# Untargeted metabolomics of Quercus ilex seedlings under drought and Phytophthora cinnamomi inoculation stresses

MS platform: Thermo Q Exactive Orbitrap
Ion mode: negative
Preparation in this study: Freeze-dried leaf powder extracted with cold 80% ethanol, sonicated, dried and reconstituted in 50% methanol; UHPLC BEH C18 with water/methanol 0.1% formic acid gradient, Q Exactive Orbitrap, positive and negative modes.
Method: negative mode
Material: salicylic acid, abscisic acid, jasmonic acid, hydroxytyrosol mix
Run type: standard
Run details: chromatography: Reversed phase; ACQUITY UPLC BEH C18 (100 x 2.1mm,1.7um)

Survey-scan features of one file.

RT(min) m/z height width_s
0.04 89.024 8.3e5 3
0.04 112.978 3.7e5 3
0.04 261.851 3.2e5 24
0.04 112.819 1.4e5 19
0.05 221.947 8.7e5 27
0.05 352.853 4.0e5 28
0.05 358.819 3.9e5 24
0.05 163.941 2.6e5 29
0.05 161.936 1.1e5 21
0.05 112.958 9.5e4 4
0.05 322.914 8.1e4 22
0.05 97.424 7.7e4 9
0.06 315.845 6.5e5 23
0.06 205.936 3.9e5 27
0.06 275.918 3.6e5 34
0.06 241.882 2.3e5 25
0.06 227.913 1.5e5 25
0.06 356.831 1.5e5 4
0.06 426.807 1.5e5 22
0.06 563.770 1.1e5 10
0.06 585.752 1.0e5 20
0.08 193.060 9.4e4 37
0.09 383.833 1.7e5 22
0.11 75.009 5.8e5 9
0.11 145.924 2.0e5 22
0.11 238.913 1.5e5 22
0.11 242.892 1.2e5 17
0.11 207.066 1.1e5 38
0.11 206.899 1.1e5 19
0.12 127.015 1.0e5 38
0.13 231.863 3.2e5 23
0.13 112.418 3.2e5 12
0.13 112.999 1.9e5 5
0.13 112.973 1.9e5 21
0.13 112.405 1.4e5 19
0.13 456.846 1.1e5 22
0.13 267.817 7.9e4 16
0.13 96.518 7.9e4 22
0.13 97.424 7.6e4 17
0.15 87.009 4.6e5 11
0.15 111.998 8.9e4 4
0.16 113.024 5.4e5 11
0.16 99.009 2.0e5 18
0.17 116.933 1.3e5 8
0.17 240.859 7.8e4 16
0.19 75.009 6.5e5 12
0.20 96.966 5.2e5 9
0.20 197.895 1.8e5 26
0.20 188.908 9.2e4 22
0.21 239.897 4.1e5 24
0.21 154.023 1.6e5 38
0.23 113.572 1.3e5 10
0.23 199.940 8.5e4 12
0.23 193.050 8.4e4 12
0.23 96.519 7.6e4 7
0.24 89.024 9.6e5 16
0.24 159.939 2.0e5 21
0.24 133.050 1.7e5 36
0.26 118.927 5.1e5 19
0.26 367.816 2.0e5 22
0.26 216.854 1.5e5 22
0.26 266.924 1.5e5 23
0.26 103.040 1.2e5 38
0.26 72.993 7.7e4 8
0.26 436.813 7.6e4 11
0.27 163.025 1.9e5 30
0.27 242.895 1.2e5 18
0.27 215.033 8.3e4 19
0.28 236.930 3.7e5 27
0.30 345.835 3.2e5 23
0.30 112.417 3.1e5 14
0.30 205.902 1.1e5 17
0.31 154.928 9.4e5 23
0.31 336.887 8.1e5 23
0.31 96.973 5.7e5 15
0.31 96.966 4.5e5 5
0.31 156.925 3.3e5 22
0.31 196.941 3.2e5 23
0.31 272.890 2.8e5 23
0.31 203.906 1.9e5 18
0.31 112.819 1.7e5 10
0.31 188.888 8.5e4 23
0.31 173.082 7.7e4 8
0.32 145.051 1.5e5 15
0.32 118.030 1.1e5 20
0.32 181.051 8.8e4 29
0.32 157.051 7.9e4 14
0.34 174.947 3.7e5 23
0.34 532.841 8.0e4 6
0.34 403.793 7.7e4 21
0.34 97.425 7.6e4 8
0.35 98.974 7.3e5 19
0.35 256.874 2.2e5 23
0.35 243.896 1.3e5 25
0.37 96.966 4.7e5 5
0.37 387.862 8.0e4 9
0.37 188.866 7.8e4 11
0.38 237.898 7.8e5 4
0.38 198.895 6.6e5 23
0.38 146.923 3.6e5 28
